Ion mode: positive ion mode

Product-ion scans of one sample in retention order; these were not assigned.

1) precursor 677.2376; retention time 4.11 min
m/z,интенсивность
137.0594,327
151.0394,1000
265.0854,136
293.0811,471
319.0961,218
325.1075,646
326.1106,159
351.1244,252
526.1996,287
677.2380,380

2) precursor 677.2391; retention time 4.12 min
m/z,интенсивность
137.0595,389
151.0391,1000
293.0817,463
319.0985,209
325.1064,687
337.1437,294
364.1295,220
526.1968,277
527.2024,244
677.2372,289

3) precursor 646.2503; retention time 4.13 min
m/z,интенсивность
137.0595,265
175.0756,223
187.0757,488
201.0914,591
297.1123,1000
298.1164,190
321.1121,279
333.1118,414
335.1283,410
521.1976,196

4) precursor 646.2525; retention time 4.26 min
m/z,интенсивность
137.0605,344
175.0744,162
187.0755,450
201.0911,484
297.1125,1000
298.1158,220
321.1126,258
333.1133,324
335.1274,225
347.1270,172

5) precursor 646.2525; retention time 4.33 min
m/z,интенсивность
137.0604,296
175.0763,182
187.0765,347
201.0911,263
297.1128,1000
298.1143,197
321.1089,187
333.1128,192
347.1266,126
644.0068,129

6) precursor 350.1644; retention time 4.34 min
m/z,интенсивность
133.0650,308
137.0596,1000
147.9833,117
160.9912,438
175.1119,563
179.0017,299
197.0136,118
203.0833,146
298.0519,213
316.0609,174

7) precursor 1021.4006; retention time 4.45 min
m/z,интенсивность
137.0591,233
151.0394,1000
186.0796,107
205.1238,171
297.1110,169
337.1441,171
339.1213,133
497.1609,360
499.1751,115
681.2383,101

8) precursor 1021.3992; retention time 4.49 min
m/z,интенсивность
137.0571,109
138.0550,108
151.0390,1000
259.1010,96
337.1446,208
351.1250,86
359.1266,88
483.1832,153
497.1588,361
1021.3953,91

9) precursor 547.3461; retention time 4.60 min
m/z,интенсивность
137.0610,56
151.0397,133
494.0090,94
545.3365,55
547.3471,1000

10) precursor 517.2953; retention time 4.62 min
m/z,интенсивность
86.0970,34
104.1078,229
125.0012,57
142.9389,126
184.0742,1000
185.0788,38
363.1604,51
459.2886,40
502.3290,64
517.2961,413

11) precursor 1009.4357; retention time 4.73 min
m/z,интенсивность
137.0589,250
151.0387,1000
152.0428,126
217.1229,122
259.0952,100
349.1379,107
377.1325,104
483.1793,665
485.1835,114
1009.4238,93

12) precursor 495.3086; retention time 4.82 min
m/z,интенсивность
95.0854,43
98.9842,251
125.0017,144
155.0101,1000
156.0132,54
165.0901,49
173.0200,70
184.0736,800
185.0757,59
437.2077,96

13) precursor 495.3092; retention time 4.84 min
m/z,интенсивность
98.9845,113
104.1067,205
124.9991,48
155.0107,336
173.0208,49
184.0737,1000
229.0443,31
478.3269,82
479.3317,42

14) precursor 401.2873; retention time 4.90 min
m/z,интенсивность
115.9613,106
117.9585,60
118.9628,43
131.9738,33
133.9722,21
159.9740,27
331.9580,22
374.9588,23
397.9586,21
401.2875,1000

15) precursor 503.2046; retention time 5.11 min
m/z,интенсивность
151.0417,102
156.0116,233
217.0872,94
219.1738,1000
220.1765,115
340.1355,108
375.1781,87
443.2564,121
501.1902,150
503.2020,465

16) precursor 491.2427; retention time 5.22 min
m/z,интенсивность
98.9856,151
137.0600,1000
138.0637,103
155.0107,340
159.0814,96
173.0969,70
175.0739,108
189.0914,231
205.1213,99
299.1304,93

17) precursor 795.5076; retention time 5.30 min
m/z,интенсивность
227.2001,7
795.5073,1000

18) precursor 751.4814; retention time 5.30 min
m/z,интенсивность
195.1382,5
227.2006,5
341.2832,7
359.2959,29
360.2998,7
751.4819,1000

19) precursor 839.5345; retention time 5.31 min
m/z,интенсивность
839.5329,1000

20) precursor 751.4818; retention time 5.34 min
m/z,интенсивность
353.6293,13
751.4814,1000

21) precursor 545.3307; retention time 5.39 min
m/z,интенсивность
363.1653,70
461.2911,54
487.3279,113
545.3306,1000

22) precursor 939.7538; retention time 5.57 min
m/z,интенсивность
339.2211,234
340.2252,45
345.2387,195
357.2321,326
358.2355,64
375.2431,107
639.4868,1000
640.4907,401
641.4933,94

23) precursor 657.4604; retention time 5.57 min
m/z,интенсивность
185.0110,155
271.0852,218
299.1160,244
337.1822,1000
338.1860,208
339.1830,378
341.1790,115
355.1932,893
356.1958,200
357.1928,181

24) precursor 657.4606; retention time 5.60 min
m/z,интенсивность
185.0094,219
189.0055,115
271.0872,194
299.1154,233
301.1124,154
337.1823,1000
338.1844,251
339.1839,319
355.1939,972
356.1982,330

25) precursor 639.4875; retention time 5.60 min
m/z,интенсивность
321.2108,338
339.1832,57
339.2216,1000
340.2225,201
341.2220,45
357.2336,792
358.2374,173
375.2434,212
639.4836,237

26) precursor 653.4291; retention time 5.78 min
m/z,интенсивность
215.0574,250
271.0839,235
353.1778,500
355.1773,356
371.1887,1000
372.1921,209
373.1889,488
375.1851,178
651.4287,119
653.4280,191

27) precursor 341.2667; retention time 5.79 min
m/z,интенсивность
79.0517,30
81.0716,21
93.0714,24
109.1039,17
121.1019,17
147.1149,19
337.2062,150
338.2108,33
341.2664,1000

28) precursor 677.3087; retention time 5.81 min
m/z,интенсивность
159.0414,499
213.0879,193
321.2410,62
343.2220,112
349.1390,576
350.1448,176
351.1573,1000
352.1565,285
675.2958,48
677.3070,866

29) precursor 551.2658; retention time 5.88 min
m/z,интенсивность
184.0741,74
423.2474,43
435.2196,57
436.2234,38
449.2422,50
495.2771,131
508.2464,37
523.2736,240
524.2799,160
551.2646,1000

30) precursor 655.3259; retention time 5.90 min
m/z,интенсивность
137.0600,825
138.0620,115
159.0822,164
173.0973,299
175.0763,264
204.1160,77
205.1229,1000
206.1261,120
207.1017,141
463.2090,68

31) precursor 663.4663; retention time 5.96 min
m/z,интенсивность
184.8892,39
622.0279,127
663.4658,1000

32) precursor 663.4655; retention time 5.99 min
m/z,интенсивность
64.9806,45
540.0060,44
622.0322,168
663.4658,1000

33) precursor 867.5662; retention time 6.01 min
m/z,интенсивность
255.2330,22
256.2345,11
867.5652,1000

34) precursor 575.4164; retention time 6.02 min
m/z,интенсивность
159.1173,30
173.1335,18
283.2668,29
395.3679,85
396.3704,49
413.3810,114
414.3784,23
535.2711,79
575.4125,1000

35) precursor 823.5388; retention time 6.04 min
m/z,интенсивность
256.2362,9
823.5377,1000

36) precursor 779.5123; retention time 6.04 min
m/z,интенсивность
779.5127,1000

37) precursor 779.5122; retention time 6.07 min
m/z,интенсивность
779.3931,22
779.4259,28
779.5129,1000

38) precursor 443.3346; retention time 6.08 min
m/z,интенсивность
311.1292,74
342.1126,334
343.1141,157
344.1252,282
346.1263,90
357.1325,70
359.1530,60
374.1010,104
376.1143,51
443.3338,1000

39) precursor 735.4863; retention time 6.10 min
m/z,интенсивность
149.1300,31
257.2293,39
359.1540,27
375.1443,34
658.3851,36
735.4859,1000

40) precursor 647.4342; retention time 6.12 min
m/z,интенсивность
267.1636,11
285.1753,13
303.1831,17
313.2722,7
343.2183,10
347.1962,113
348.1973,19
377.1983,6
419.2221,6
647.4349,1000

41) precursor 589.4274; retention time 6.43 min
m/z,интенсивность
184.8919,46
558.0173,65
587.5435,36
589.4274,1000

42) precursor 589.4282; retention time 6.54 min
m/z,интенсивность
325.2037,53
558.0171,145
586.0568,61
587.5410,50
589.4298,1000

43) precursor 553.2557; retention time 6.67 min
m/z,интенсивность
142.9385,30
198.9749,28
419.1795,111
428.7328,23
465.2394,22
550.6273,278
551.6325,145
553.2554,1000

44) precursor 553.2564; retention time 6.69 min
m/z,интенсивность
142.9398,49
419.1782,68
550.6302,685
551.2615,78
551.6316,338
553.2577,1000

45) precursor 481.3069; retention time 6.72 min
m/z,интенсивность
184.8883,69
283.2588,173
284.2661,70
481.3070,1000

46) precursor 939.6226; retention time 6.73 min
m/z,интенсивность
336.1215,30
935.6563,25
936.6261,21
939.6235,1000

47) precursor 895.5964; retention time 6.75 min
m/z,интенсивность
283.2651,19
284.2697,7
369.3530,8
895.5950,1000

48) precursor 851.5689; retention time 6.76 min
m/z,интенсивность
283.2596,10
851.5700,1000

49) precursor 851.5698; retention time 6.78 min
m/z,интенсивность
283.2617,6
851.5708,1000

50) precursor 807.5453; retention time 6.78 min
m/z,интенсивность
283.2635,7
284.2654,6
552.5363,9
805.5496,6
807.5439,1000

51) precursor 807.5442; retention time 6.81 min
m/z,интенсивность
173.0749,5
283.2667,7
284.2704,7
552.5379,25
659.2857,21
660.2862,11
727.1956,7
729.2121,10
747.2126,11
807.5434,1000

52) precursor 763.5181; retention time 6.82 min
m/z,интенсивность
763.5172,1000

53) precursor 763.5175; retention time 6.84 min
m/z,интенсивность
126.0220,5
284.2682,6
464.2811,8
760.4879,7
763.5176,1000

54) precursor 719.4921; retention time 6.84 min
m/z,интенсивность
719.4917,1000

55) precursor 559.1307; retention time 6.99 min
m/z,интенсивность
184.8887,27
223.0623,40
224.0649,21
225.0630,35
299.0574,34
301.2088,35
357.0700,44
432.0908,23
557.3640,35
559.1309,1000

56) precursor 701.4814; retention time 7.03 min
m/z,интенсивность
184.0721,71
195.0027,48
701.4814,1000

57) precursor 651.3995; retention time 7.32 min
m/z,интенсивность
164.9202,38
215.9333,32
264.8480,79
613.4101,54
615.4239,1000
616.4268,357
617.4337,58
618.4196,33
649.3806,99
651.3979,598

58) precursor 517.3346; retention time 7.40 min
m/z,интенсивность
311.2872,58
367.1390,39
479.2657,36
517.3329,1000

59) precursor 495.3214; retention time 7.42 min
m/z,интенсивность
155.0116,73
184.8874,68
311.3029,84
495.3182,1000

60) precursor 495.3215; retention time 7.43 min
m/z,интенсивность
155.0087,83
184.8872,84
311.3009,84
495.3199,1000

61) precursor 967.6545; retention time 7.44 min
m/z,интенсивность
967.5250,22
967.6543,1000

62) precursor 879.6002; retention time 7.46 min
m/z,интенсивность
311.2961,5
312.2975,7
877.5926,44
879.6015,1000

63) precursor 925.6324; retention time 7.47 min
m/z,интенсивность
922.0087,428
923.0129,156
923.6263,1000
925.6270,135

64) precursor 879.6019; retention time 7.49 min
m/z,интенсивность
311.2948,10
877.5847,55
879.6011,1000

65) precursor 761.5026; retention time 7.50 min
m/z,интенсивность
184.0726,49
204.0860,62
464.2854,124
486.2676,46
603.4048,49
758.5140,80
761.5020,1000

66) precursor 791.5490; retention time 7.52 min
m/z,интенсивность
791.5490,1000

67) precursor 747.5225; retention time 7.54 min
m/z,интенсивность
747.5226,1000

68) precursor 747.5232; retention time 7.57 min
m/z,интенсивность
747.5226,1000

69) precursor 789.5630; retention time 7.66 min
m/z,интенсивность
124.0885,32
184.0745,206
311.3003,30
397.2627,65
415.2899,49
786.5950,31
786.7391,25
787.5173,28
787.6175,78
789.5652,1000

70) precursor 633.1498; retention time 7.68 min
m/z,интенсивность
223.0645,34
225.0607,32
299.0613,35
300.0584,19
301.0638,27
355.0670,36
356.0733,30
357.0669,48
373.0961,21
633.1504,1000

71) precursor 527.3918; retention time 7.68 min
m/z,интенсивность
109.1025,23
341.3029,121
342.3184,22
437.2088,24
482.4389,36
527.3906,1000

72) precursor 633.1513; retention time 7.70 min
m/z,интенсивность
121.0999,34
355.0722,61
356.0749,35
357.0687,98
431.0769,33
569.3249,32
631.4735,64
633.1531,1000

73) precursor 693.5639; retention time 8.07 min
m/z,интенсивность
117.0913,70
199.1508,49
285.2550,49
311.2916,51
319.2148,45
321.2357,41
524.5018,83
581.8218,43
691.5088,85
693.5647,1000

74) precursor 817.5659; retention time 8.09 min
m/z,интенсивность
184.0750,234
282.2854,56
284.8180,50
634.6487,80
638.6162,88
639.5981,59
653.4836,54
656.6228,64
817.5701,1000

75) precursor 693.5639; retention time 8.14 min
m/z,интенсивность
165.0918,20
311.2975,26
317.2112,27
341.2464,27
353.2618,43
354.2709,23
691.4225,27
691.4986,68
691.6511,24
693.5651,1000

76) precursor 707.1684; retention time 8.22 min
m/z,интенсивность
184.0734,134
185.0764,21
224.0628,20
281.0507,19
341.0172,19
343.0139,19
355.0718,35
356.0683,40
357.0681,51
707.1685,1000

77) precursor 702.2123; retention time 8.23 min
m/z,интенсивность
184.0732,666
223.0625,376
281.0517,308
299.0623,302
341.0179,293
355.0706,1000
356.0703,395
359.0294,378
371.1010,323
429.0874,238

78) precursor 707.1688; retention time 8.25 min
m/z,интенсивность
184.0735,166
223.0624,37
299.0653,33
355.0708,41
356.0700,43
357.0699,58
361.0266,32
371.0997,27
534.5212,29
707.1679,1000

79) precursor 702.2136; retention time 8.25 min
m/z,интенсивность
184.0731,1000
223.0646,294
266.9985,172
285.0127,148
299.0628,192
341.0186,189
355.0708,683
356.0699,250
359.0254,152
429.0883,147

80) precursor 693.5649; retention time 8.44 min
m/z,интенсивность
321.2408,98
323.2539,50
353.2672,94
354.2730,23
357.2813,43
397.2732,45
524.5065,27
601.5197,29
691.4658,24
693.5643,1000

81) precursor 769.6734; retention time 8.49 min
m/z,интенсивность
179.0014,386
180.9788,127
184.0743,101
194.9972,243
197.0107,202
213.0076,162
229.0050,139
313.2753,220
488.2782,112
769.6710,1000

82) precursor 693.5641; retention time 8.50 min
m/z,интенсивность
319.2277,88
321.2402,142
322.2565,44
353.2645,80
395.2577,49
396.2494,39
414.2949,54
691.3697,49
691.4580,38
693.5646,1000

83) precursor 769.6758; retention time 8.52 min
m/z,интенсивность
164.9859,164
179.0017,405
180.9794,135
194.9966,308
197.0127,189
210.9903,141
213.0078,140
229.0021,177
313.2767,261
769.6763,1000

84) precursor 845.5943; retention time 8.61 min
m/z,интенсивность
399.1956,54
789.5787,75
842.2497,83
842.5767,90
845.5970,1000

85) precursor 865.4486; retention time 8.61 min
m/z,интенсивность
593.2779,58
695.5262,122
696.5375,47
697.5382,1000
698.5432,390
699.5465,148
862.6310,48

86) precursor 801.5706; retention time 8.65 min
m/z,интенсивность
264.2658,30
266.2593,24
313.2730,55
318.2991,32
622.6132,49
623.6295,30
640.6249,73
799.5588,34
801.5731,1000

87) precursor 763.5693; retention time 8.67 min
m/z,интенсивность
179.0006,26
464.2845,33
466.2919,17
486.2618,22
651.5270,15
760.5504,21
761.6002,23
763.5710,1000

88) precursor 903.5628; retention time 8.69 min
m/z,интенсивность
537.2498,303
538.2585,357
565.2424,263
566.2491,235
607.2563,179
625.2631,1000
626.2652,390
763.5739,207
885.5535,181
903.5588,831

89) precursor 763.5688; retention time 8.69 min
m/z,интенсивность
313.2737,13
339.2667,12
464.2815,32
480.2768,12
488.2744,12
760.5439,35
761.5507,14
763.5682,1000

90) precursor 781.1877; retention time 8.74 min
m/z,интенсивность
223.0645,50
281.0534,30
299.0626,45
355.0700,92
356.0676,73
357.0688,94
359.0289,30
361.0296,34
371.1021,43
781.1871,1000

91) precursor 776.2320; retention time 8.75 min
m/z,интенсивность
223.0646,299
281.0520,252
299.0615,305
341.0179,185
355.0704,1000
356.0703,318
357.0688,222
359.0289,254
371.1015,318
429.0880,216

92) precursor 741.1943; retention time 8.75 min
m/z,интенсивность
147.0658,448
149.0455,343
239.0970,284
281.0513,1000
299.0626,992
300.0609,321
341.0173,519
355.0683,343
359.0296,558
415.0354,425

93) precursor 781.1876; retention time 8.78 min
m/z,интенсивность
281.0527,38
299.0648,37
343.0148,27
355.0697,87
356.0713,85
357.0688,85
359.0361,35
361.0287,29
464.2809,28
781.1874,1000

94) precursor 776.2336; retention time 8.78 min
m/z,интенсивность
223.0637,315
281.0523,241
285.0088,206
299.0628,366
341.0207,247
355.0694,1000
356.0703,481
357.0706,251
371.1026,383
429.0853,219

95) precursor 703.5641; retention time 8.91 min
m/z,интенсивность
184.0752,286
197.0817,135
223.0668,82
335.2212,816
336.2223,159
341.0211,93
355.0685,139
701.4324,147
701.5526,157
703.5637,1000

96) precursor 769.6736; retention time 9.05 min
m/z,интенсивность
164.9867,130
179.0025,370
180.9824,129
194.9966,272
196.9769,126
197.0154,137
213.0065,135
229.0043,119
281.1040,115
769.6757,1000

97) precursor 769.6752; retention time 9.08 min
m/z,интенсивность
179.0030,464
180.9825,108
194.9986,253
197.0108,191
214.9882,113
229.0029,218
267.0909,126
435.2756,172
766.5912,103
769.6738,1000

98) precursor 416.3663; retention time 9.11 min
m/z,интенсивность
122.0736,60
123.0791,58
150.0676,204
151.0748,1000
152.0810,170
163.1118,47
164.0855,46
191.1060,274
205.1216,40
416.3680,292

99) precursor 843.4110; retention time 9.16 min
m/z,интенсивность
137.1037,36
675.4257,47
675.4944,1000
676.4968,517
677.5078,214
841.5778,59

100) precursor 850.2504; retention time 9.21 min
m/z,интенсивность
223.0636,235
281.0514,193
299.0626,266
341.0164,160
355.0709,1000
356.0714,418
357.0681,159
359.0295,211
371.1014,384
429.0870,253

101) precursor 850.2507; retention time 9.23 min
m/z,интенсивность
223.0649,184
281.0513,218
299.0626,247
341.0186,157
355.0708,1000
356.0706,342
357.0713,205
359.0294,222
371.1018,341
429.0894,213

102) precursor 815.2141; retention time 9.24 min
m/z,интенсивность
221.0848,291
239.0951,306
281.0515,427
285.0121,220
299.0629,436
355.0706,1000
356.0726,398
357.0670,177
359.0299,172
415.0351,185

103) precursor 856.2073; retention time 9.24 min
m/z,интенсивность
223.0645,148
281.0492,139
300.0620,130
355.0721,272
356.0673,245
357.0672,353
358.0652,164
430.0872,145
431.0881,109
856.2072,1000

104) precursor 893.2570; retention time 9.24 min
m/z,интенсивность
299.0619,223
341.0172,197
355.0710,1000
356.0722,242
357.0687,211
359.0317,193
371.0989,257
429.0887,198
592.2628,188
593.2626,225

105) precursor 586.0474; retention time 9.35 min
m/z,интенсивность
121.1013,53
209.1962,41
283.2645,50
393.9779,90
455.9874,102
475.9962,118
558.0141,1000
559.0117,178
560.0261,43
586.0499,452

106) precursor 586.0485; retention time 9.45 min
m/z,интенсивность
418.2498,171
427.2504,94
474.3139,568
475.3191,166
475.9963,165
530.3755,335
531.3798,129
558.0145,1000
559.0252,90
586.0471,333

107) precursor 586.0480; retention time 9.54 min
m/z,интенсивность
177.0877,43
181.0838,57
193.0933,49
373.9659,44
455.9926,107
475.9956,155
558.0166,1000
559.0272,120
586.0477,234

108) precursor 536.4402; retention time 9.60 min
m/z,интенсивность
119.0848,119
281.2954,214
282.2794,1000
283.2838,95
299.3046,211
318.7938,167
355.0688,70
381.8000,101
408.7838,159
444.3753,76

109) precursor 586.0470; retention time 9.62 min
m/z,интенсивность
181.0819,85
413.9751,63
433.9827,72
455.9877,120
476.0022,110
540.0130,61
558.0166,1000
559.0162,145
584.4958,70
586.0472,358

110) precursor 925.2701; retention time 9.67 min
m/z,интенсивность
299.0629,220
341.0157,180
355.0704,1000
356.0705,302
357.0715,170
359.0295,213
371.1010,389
429.0905,329
445.1185,172
922.0092,285

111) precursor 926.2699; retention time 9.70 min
m/z,интенсивность
281.0505,183
299.0628,247
355.0699,1000
356.0721,431
357.0724,229
359.0290,304
371.1016,469
429.0863,233
430.0897,204
923.0069,281

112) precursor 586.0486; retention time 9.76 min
m/z,интенсивность
117.9625,47
283.2818,37
310.3243,41
393.9671,94
413.9817,42
455.9830,70
475.9879,115
558.0163,1000
559.0192,138
586.0475,227

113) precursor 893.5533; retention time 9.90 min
m/z,интенсивность
539.2437,1000
540.2465,352
541.2408,104
615.2626,266
616.2571,88
617.2624,37
893.5524,390

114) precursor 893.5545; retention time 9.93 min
m/z,интенсивность
539.2405,1000
540.2493,348
541.2421,42
615.2571,132
616.2659,98
893.5511,357

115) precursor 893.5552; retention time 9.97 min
m/z,интенсивность
539.2438,1000
540.2438,360
541.2499,71
583.2305,36
614.2542,31
615.2576,215
616.2612,81
617.2614,34
893.5552,354

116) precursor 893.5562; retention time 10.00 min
m/z,интенсивность
538.2380,30
539.2426,1000
540.2449,353
541.2504,66
583.2355,36
614.2543,35
615.2578,184
616.2642,84
893.5540,341
